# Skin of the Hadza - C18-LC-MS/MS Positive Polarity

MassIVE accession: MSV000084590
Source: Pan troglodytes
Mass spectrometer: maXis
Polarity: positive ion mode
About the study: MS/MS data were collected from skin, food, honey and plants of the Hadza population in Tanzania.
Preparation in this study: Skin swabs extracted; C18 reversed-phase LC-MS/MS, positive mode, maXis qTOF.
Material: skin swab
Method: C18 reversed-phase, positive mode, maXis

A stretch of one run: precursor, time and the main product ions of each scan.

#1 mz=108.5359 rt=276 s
87.0017 56
96.0107 100
97.0323 56
98.0143 55

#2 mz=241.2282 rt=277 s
97.9904 31
98.9828 31
158.0814 36
162.0152 34
180.1260 25
181.1013 28
187.2203 28
199.0558 38
200.0754 19
201.0073 29
202.0375 24
217.9469 16
235.0806 26
241.2254 100

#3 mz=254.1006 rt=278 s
87.0429 42
109.0995 38
125.0910 26
167.1032 22
172.0991 61
194.0820 35
195.1393 39
219.2137 35
222.0073 31
233.0305 28
235.1751 24
239.1491 25
250.9376 21
254.1029 100

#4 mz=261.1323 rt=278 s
84.9612 18
141.0059 12
145.0767 12
154.9325 16
159.1080 14
160.9793 12
162.0177 26
175.0023 18
179.0070 20
193.0016 19
204.0319 15
220.0476 12
244.1156 15
261.1347 100

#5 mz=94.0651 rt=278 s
81.0327 40
86.9594 48
91.9173 28
91.9993 46
94.0659 100

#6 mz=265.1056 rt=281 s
121.1021 21
133.0835 27
136.0750 30
141.0008 33
154.0425 17
178.9985 22
188.0040 15
215.2222 19
216.9729 24
232.8841 26
237.1022 16
244.1367 31
244.8361 14
265.1067 100

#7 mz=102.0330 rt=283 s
79.0149 37
84.9576 12
88.0226 100
91.0312 16
97.0292 52

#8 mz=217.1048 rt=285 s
132.0765 25
136.0752 31
145.9880 28
152.0432 36
152.9467 29
158.0823 25
165.8179 33
175.9556 21
185.0204 22
203.0390 31
205.1806 35
206.9702 24
207.9811 26
217.1059 100

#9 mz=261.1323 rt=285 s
131.9920 11
148.9286 16
160.9867 14
162.0024 15
180.0191 12
203.0305 12
204.0374 14
210.0621 23
220.0238 10
222.0025 15
228.1725 21
232.0268 13
245.1323 14
261.1341 100

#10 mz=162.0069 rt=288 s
117.9570 33
121.9703 29
122.0611 100
134.0212 54
139.9857 57
140.9822 35
142.9817 46
143.9986 44
144.9976 37
149.1131 4
150.0395 48
152.0812 43

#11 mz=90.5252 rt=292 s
79.0174 60
88.0226 100

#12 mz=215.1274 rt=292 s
105.0553 100
107.0841 20
126.9900 18
131.9441 19
134.0720 22
151.9820 25
174.0620 27
181.0932 23
183.1377 18
183.9916 20
193.0126 15
194.0027 17
203.1382 27
211.0114 27

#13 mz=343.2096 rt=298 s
124.0341 13
125.0281 13
153.0597 15
190.8474 20
193.1947 15
231.1160 17
238.0249 25
240.2395 22
311.0746 20
316.9405 18
319.9242 14
327.1946 14
335.8134 13
343.2094 100

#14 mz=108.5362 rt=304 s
95.0080 94
97.0303 100
97.9923 79
98.0140 79
99.9485 74

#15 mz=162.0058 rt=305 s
97.9913 36
114.9726 40
119.9238 5
137.9862 38
138.9876 46
139.9808 44
141.0910 35
143.9988 100
148.9846 37

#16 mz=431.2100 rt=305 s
133.0657 100
151.0765 17
195.0732 20
202.1025 16
220.0152 17
243.0545 17
262.9645 19
279.1225 32
297.1332 59
333.9911 18
367.4393 25
383.0906 21
411.9717 21
429.2718 20

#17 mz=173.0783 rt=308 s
106.1007 27
108.9540 23
114.0918 100
118.9393 26
123.0242 28
130.0733 34
149.9858 26
151.0200 18
173.0789 20

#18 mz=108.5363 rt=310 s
87.0038 35
88.4844 37
88.5068 100
89.5047 44
97.5125 67
98.5126 96
106.5291 34

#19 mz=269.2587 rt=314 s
95.0854 18
110.0650 20
136.0067 18
167.0412 21
172.0916 18
176.0424 21
180.8816 24
186.1104 20
208.1443 25
211.1005 19
227.0594 23
233.1575 27
251.1891 21
269.2577 100

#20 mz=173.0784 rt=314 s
114.0898 84
115.1003 59
115.9594 47
128.1057 47
128.9849 44
132.0901 48
149.0328 46
150.0418 48
151.0737 48
155.1055 54
155.9709 38
157.0229 47
160.0646 59
173.0808 100

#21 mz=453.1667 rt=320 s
171.1259 19
182.0547 15
246.0761 12
321.1520 18
336.9800 12
359.2602 13
396.1694 12
399.9377 13
414.1528 12
414.2377 12
431.0067 13
437.2286 12
440.6859 17
453.1667 100

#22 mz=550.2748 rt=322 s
132.0921 4
209.0542 4
242.0534 5
356.0149 5
437.1941 100
437.9432 4
438.1963 28
439.1980 11
451.9147 5
453.1427 4
526.9915 4

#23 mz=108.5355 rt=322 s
86.9999 52
97.9939 35
98.0136 48
106.0329 100

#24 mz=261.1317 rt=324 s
119.9562 49
140.9111 63
143.9929 57
159.9966 60
184.0991 33
197.9153 43
203.0613 32
214.9890 47
215.1406 48
220.0235 37
232.1324 68
239.1579 41
243.2026 55
261.1289 100

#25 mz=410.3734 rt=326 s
137.1360 7
224.1989 9
238.2155 7
278.2419 6
303.3087 6
321.3139 8
333.3235 6
338.3432 13
348.3264 14
358.3098 7
376.3207 23
377.3251 9
393.3435 13
410.3745 100

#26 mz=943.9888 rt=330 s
363.0874 44
444.9907 44
468.7481 45
534.8534 62
568.2248 69
586.7859 41
646.6434 41
703.1779 53
739.2960 61
746.2750 41
809.3116 68
814.6710 47
866.8539 53
943.9831 100

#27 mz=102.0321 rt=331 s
78.9874 12
79.0166 69
84.9575 10
88.0218 100
88.1071 12
92.0431 20
97.0283 33
100.0354 24

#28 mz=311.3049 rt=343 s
107.9661 34
197.0629 33
199.0522 30
210.0010 42
210.1796 28
212.8369 41
228.0607 49
280.1154 42
282.1388 51
285.1154 43
295.2202 37
303.0852 31
309.2915 43
311.3044 100

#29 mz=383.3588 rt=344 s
171.9275 61
221.2220 48
223.1008 51
234.0625 50
240.9472 54
307.8456 51
318.9283 55
331.2267 55
338.3347 55
340.0777 50
350.1122 51
353.3580 53
365.3506 100
381.3359 49

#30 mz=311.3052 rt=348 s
110.1006 44
118.9914 43
162.9959 61
193.0235 45
198.0779 51
199.1201 43
238.1171 54
251.1138 50
268.2945 55
276.1241 29
290.1877 25
294.2798 38
309.6702 42
311.3063 100

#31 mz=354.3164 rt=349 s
111.1168 72
123.0640 67
150.0979 65
180.0111 57
182.1541 49
217.0025 74
218.9193 59
275.2329 50
280.2959 60
292.0874 57
325.3229 50
331.2747 71
332.3033 100
344.8766 55

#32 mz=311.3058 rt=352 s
135.0010 22
152.9734 31
181.1918 28
212.0287 46
246.8375 30
246.8875 24
251.1354 22
264.9955 30
267.1749 26
268.2289 21
284.1263 23
295.2350 37
309.2919 42
311.3033 100

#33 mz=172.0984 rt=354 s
114.0901 79
131.9597 100
136.1191 83
153.0595 90
153.9611 68
154.9940 65

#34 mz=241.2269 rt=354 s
94.0702 26
97.9921 22
129.0548 42
135.1188 53
141.1023 48
142.1576 46
159.9739 39
160.9839 100
172.0947 49
182.9624 39
199.9146 54
225.1758 34
231.0371 4
241.2298 43

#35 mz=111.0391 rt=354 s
82.0199 38
87.0018 11
88.0062 47
88.0220 58
88.9412 47
96.0104 41
97.0282 100
98.0058 54
99.0142 44
100.0317 50
106.0330 42

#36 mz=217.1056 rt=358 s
107.0818 52
151.9767 43
158.0985 52
173.0898 46
174.0275 39
183.0162 51
192.9762 41
197.0045 44
209.0976 5
217.1075 100

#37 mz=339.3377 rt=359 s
127.1466 24
132.9896 26
140.0181 22
171.1400 29
180.1336 22
210.0935 22
225.1133 30
262.1456 22
283.0919 28
322.3073 25
323.2789 28
329.1139 34
337.1077 30
339.3400 100

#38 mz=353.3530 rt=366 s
98.0514 62
99.1154 49
217.9557 57
231.2131 65
234.1944 59
239.1585 48
240.0849 52
304.2679 60
313.1898 46
313.2987 56
331.1879 50
331.3051 93
351.8383 52
353.3516 100

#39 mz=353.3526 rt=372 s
99.0618 36
113.0786 59
155.1823 30
172.1521 34
185.1663 27
230.1436 35
239.1857 28
255.2432 38
262.0684 33
281.2818 32
293.0836 30
308.3069 32
351.3548 28
353.3543 100

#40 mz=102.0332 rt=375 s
79.0154 51
83.0421 35
88.0256 74
97.0266 100
98.0333 29
99.0181 32
99.8687 20

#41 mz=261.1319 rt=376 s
103.1193 2
125.9832 25
178.1189 2
184.0960 8
201.1755 6
202.0789 14
204.8354 20
211.9443 2
234.8753 16
261.1311 100

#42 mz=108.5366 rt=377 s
96.0060 88
97.0324 100
98.0200 95

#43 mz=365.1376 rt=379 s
84.0601 42
161.1281 28
172.0872 27
177.0942 28
199.1792 23
245.9954 24
252.8719 33
258.1409 24
270.9521 26
289.1389 26
320.3265 24
325.3706 26
343.1437 26
365.1354 100

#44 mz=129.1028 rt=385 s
83.0822 22
129.1021 100

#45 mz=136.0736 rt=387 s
135.0751 29
136.0723 100
136.1100 25

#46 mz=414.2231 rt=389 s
139.0458 11
172.0947 11
212.1040 12
238.0523 16
241.1112 11
265.1575 18
301.1447 100
302.1467 34
311.9340 17
327.3093 13
343.2084 15
371.1504 12
389.1213 11
412.3540 11

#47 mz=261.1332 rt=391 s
98.0731 25
114.0620 25
115.0643 23
151.8889 3
160.9919 38
161.9773 22
164.0792 18
168.0774 22
169.0545 15
169.0933 25
184.0953 27
202.1421 19
243.1878 3
261.1314 100

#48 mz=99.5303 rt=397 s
79.0140 53
89.0390 53
90.0059 35
97.0283 100
98.0081 59

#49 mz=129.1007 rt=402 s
112.0297 55
129.1015 100

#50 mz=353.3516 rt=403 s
135.0953 19
145.1071 20
186.1734 24
196.0340 21
197.2300 25
208.1665 25
227.2264 22
228.0093 20
299.1208 27
317.0914 19
331.3078 26
332.3140 34
351.3428 50
353.3534 100

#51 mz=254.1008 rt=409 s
125.0304 18
131.0754 15
133.1068 19
172.1016 100
173.1111 24
178.9883 16
194.0857 25
210.2265 30
213.0146 22
215.1906 19
223.1165 22
237.2193 17
239.1546 25
254.1012 95

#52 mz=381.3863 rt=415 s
186.1963 42
220.9601 38
237.1215 38
296.9878 48
298.1298 50
317.3130 53
318.2841 50
319.2781 41
337.2950 43
341.1986 42
348.2899 39
364.3553 41
379.3448 66
381.3852 100

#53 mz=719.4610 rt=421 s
186.1158 27
211.9118 18
228.0600 23
275.1721 18
302.8009 18
387.2600 30
390.1999 19
391.2256 24
475.9380 19
536.3167 19
576.6350 18
618.4490 26
715.6442 20
719.4598 100

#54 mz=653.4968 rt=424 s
103.0756 21
164.9210 20
266.9260 20
271.2047 19
294.9734 20
306.9203 19
374.2971 20
395.1585 21
475.2077 24
521.4051 19
524.1325 20
609.8439 32
651.8492 24
653.4938 100

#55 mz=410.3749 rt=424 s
109.1039 32
172.0954 29
210.2270 31
223.1140 24
312.0196 33
331.2974 27
348.3273 31
348.9769 26
356.2307 26
365.3582 28
366.4230 29
376.3129 34
394.3290 32
410.3731 100

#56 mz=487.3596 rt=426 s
107.9727 20
133.1068 18
233.0881 16
285.1770 23
308.7090 27
345.8523 27
363.2097 15
372.9706 17
376.3146 16
404.7759 15
441.3214 16
462.7767 27
483.1755 25
487.3592 100

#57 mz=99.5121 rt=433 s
98.9813 62
99.5122 100

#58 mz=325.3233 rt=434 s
126.0310 53
151.0378 46
169.1402 41
198.1793 58
226.2015 51
239.0915 47
257.9724 64
267.1926 52
280.3002 78
284.9059 52
289.1804 49
303.2983 40
306.7115 57
323.3020 100

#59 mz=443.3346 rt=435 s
83.0878 19
129.1028 15
163.0547 16
172.1006 12
247.2073 13
272.0041 12
274.8247 22
331.2720 12
339.7827 18
340.2740 14
380.9073 13
384.0412 17
390.1943 16
443.3364 100

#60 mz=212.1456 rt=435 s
83.0227 48
87.0801 42
106.0642 41
107.0678 42
125.9862 56
142.9986 45
151.9798 42
160.0827 40
169.0961 50
189.9975 41
192.9853 52
195.0318 34
203.1414 72
212.1463 100

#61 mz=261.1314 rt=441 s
83.0185 16
161.1098 17
184.0961 17
189.1505 33
201.1418 13
204.0594 15
204.1333 15
215.0907 19
217.1279 23
220.1765 12
244.0618 27
244.8141 9
251.8981 18
261.1324 100

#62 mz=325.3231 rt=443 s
75.0546 28
143.1098 35
163.1098 21
172.0998 20
178.1431 36
214.1211 24
243.8975 28
267.2659 24
287.2549 21
300.9882 26
308.1181 22
308.2228 35
323.3041 36
325.3222 100

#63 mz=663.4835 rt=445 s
249.1610 34
254.1410 34
301.0611 32
319.0677 39
405.2715 28
407.1589 33
466.2427 27
494.0341 29
497.3938 27
520.1984 47
548.5090 36
553.7552 27
660.4334 35
663.4853 100

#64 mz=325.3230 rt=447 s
183.1483 15
196.2104 15
211.1701 14
214.1215 21
219.1282 16
222.8848 16
233.2215 20
241.2412 15
266.1008 19
285.2741 17
300.7853 24
323.2258 15
323.3082 17
325.3214 100

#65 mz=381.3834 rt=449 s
127.0858 47
203.1827 57
222.9256 35
232.0804 35
252.2231 34
269.9635 47
272.0615 41
274.1281 44
283.1715 38
295.1832 39
317.1590 35
318.2753 35
365.3444 35
381.3799 100

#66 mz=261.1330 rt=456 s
144.0609 28
155.1035 20
173.0668 22
175.9954 19
184.0970 17
193.9420 14
220.9837 16
242.2432 21
242.8439 21
261.1344 100

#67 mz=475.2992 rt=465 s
165.1152 26
189.0507 23
221.0167 23
251.0519 100
252.0505 23
279.1996 25
307.1103 76
308.1216 25
363.1712 73
364.1780 24
405.4374 22
419.1261 22
419.2378 56
420.2380 31

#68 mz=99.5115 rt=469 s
99.0696 45
99.5092 100

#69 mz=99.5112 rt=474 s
75.9788 6
99.5136 100

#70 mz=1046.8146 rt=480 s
165.1063 6
221.1736 8
255.0379 6
304.0341 6
360.3230 29
361.3264 5
402.3267 5
406.3288 100
406.4139 5
407.3323 17
408.3356 10
409.9223 5
663.4664 16
664.4799 9

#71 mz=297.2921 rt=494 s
97.0052 24
141.0915 35
173.1119 38
184.8862 22
217.8803 31
239.2395 34
252.8762 22
254.2819 29
256.1241 13
257.2552 27
261.2853 26
282.2781 19
295.2785 27
297.2907 100

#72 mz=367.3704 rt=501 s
107.0843 25
116.9753 24
126.9678 23
148.9799 25
150.0496 30
179.1856 29
254.1068 23
263.2712 23
289.1090 21
350.3381 22
358.2259 23
362.4490 29
365.3556 28
367.3688 100

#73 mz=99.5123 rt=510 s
99.0423 57
99.0562 100
99.0740 46
99.0878 47

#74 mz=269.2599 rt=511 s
98.9830 18
101.0589 34
152.0827 16
167.8135 23
185.1182 18
186.1112 30
192.1383 20
197.1812 17
208.1077 17
226.2610 22
227.1381 15
235.1205 18
267.1630 16
269.2563 100

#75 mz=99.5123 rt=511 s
98.0062 100

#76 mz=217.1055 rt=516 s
80.9487 27
89.9382 12
145.0745 16
148.9338 5
175.1157 11
175.1368 18
199.1094 33
217.1037 100

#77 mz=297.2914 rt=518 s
157.0235 37
159.0029 40
184.8943 34
184.9208 61
236.1948 49
252.8755 24
254.2843 50
255.2872 53
256.2697 24
278.2300 36
279.2158 34
281.2794 42
283.1832 61
297.2909 100

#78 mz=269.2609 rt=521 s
107.9667 41
111.1213 82
137.0979 55
167.0135 50
172.1057 99
184.8910 37
186.1139 51
187.1226 80
195.1234 78
213.1049 72
225.1707 45
225.7977 7
229.0087 49
269.2572 100

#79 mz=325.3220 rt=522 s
90.9763 18
113.1382 15
123.1172 16
129.1073 21
143.0224 21
157.1331 15
181.0748 25
239.2449 17
249.2621 19
253.2233 17
256.2633 17
280.3099 18
285.2916 20
325.3210 100

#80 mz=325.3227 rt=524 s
97.0979 32
153.0921 32
157.1306 34
158.9647 28
184.1915 40
185.1642 40
190.9029 32
197.1421 45
219.9270 30
224.0058 34
238.1330 37
257.0851 28
323.3159 30
325.3220 100

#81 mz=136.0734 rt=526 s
119.0611 14
136.0749 100

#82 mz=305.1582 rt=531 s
82.9429 13
134.9553 19
169.0495 18
170.1058 12
177.9475 13
184.0971 15
215.9821 22
236.9318 13
241.1492 15
260.8798 20
263.8941 20
269.8678 19
279.1926 18
305.1597 100

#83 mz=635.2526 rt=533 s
163.0724 75
197.0639 70
224.0802 67
238.9190 75
304.2232 91
329.1584 68
374.0389 68
478.7854 100
483.3817 94
493.0416 65
522.4177 67
563.3704 70
592.2433 73
632.5149 75

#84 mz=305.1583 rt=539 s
107.9646 16
113.0621 19
162.9100 13
184.8937 17
188.9903 23
213.0208 18
224.1248 12
235.1175 12
238.0741 16
242.8471 18
247.0822 18
269.9030 17
303.1872 12
305.1587 100

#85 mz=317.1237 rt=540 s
80.9469 25
96.9227 21
129.0643 7
140.0751 34
176.1143 36
181.0935 28
188.9383 27
205.0245 28
226.1175 26
252.9165 36
256.1233 23
257.1266 34
315.1776 18
317.1262 100

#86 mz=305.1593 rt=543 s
90.9706 11
120.9998 12
145.1224 12
159.9972 15
161.0173 11
175.0789 10
207.1251 15
243.1850 12
245.8586 11
249.1428 10
289.1516 10
303.1409 20
303.1906 10
305.1561 100

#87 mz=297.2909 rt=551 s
87.0486 19
97.0657 15
112.0475 19
123.1128 15
184.8888 18
195.1234 12
195.1567 13
225.2573 15
237.1644 15
239.0881 19
252.8818 12
280.1202 12
281.1627 13
297.2916 100

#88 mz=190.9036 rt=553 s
107.0843 45
119.0525 100
131.0824 39
149.8913 34
163.8044 39
172.1266 44
174.0990 40
190.9037 69

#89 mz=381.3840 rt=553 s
126.0956 29
176.0641 30
178.1411 27
184.8910 31
194.1470 28
203.9981 29
243.9461 34
275.1610 43
275.2368 29
305.3477 28
319.3279 34
338.3433 100
379.3915 33
381.3857 97

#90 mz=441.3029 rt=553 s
90.9763 50
119.0828 62
129.1005 48
166.1026 50
179.1084 53
184.8883 48
191.9206 58
228.9064 54
245.9522 70
258.8190 50
350.3542 54
376.3211 49
439.3878 75
441.3046 100

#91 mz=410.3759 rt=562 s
111.1129 20
123.1150 19
141.1336 18
158.9728 23
161.1320 18
224.9888 20
283.2769 21
284.9256 18
287.2830 19
316.3081 18
320.8824 25
376.3247 40
377.3254 30
410.3763 100
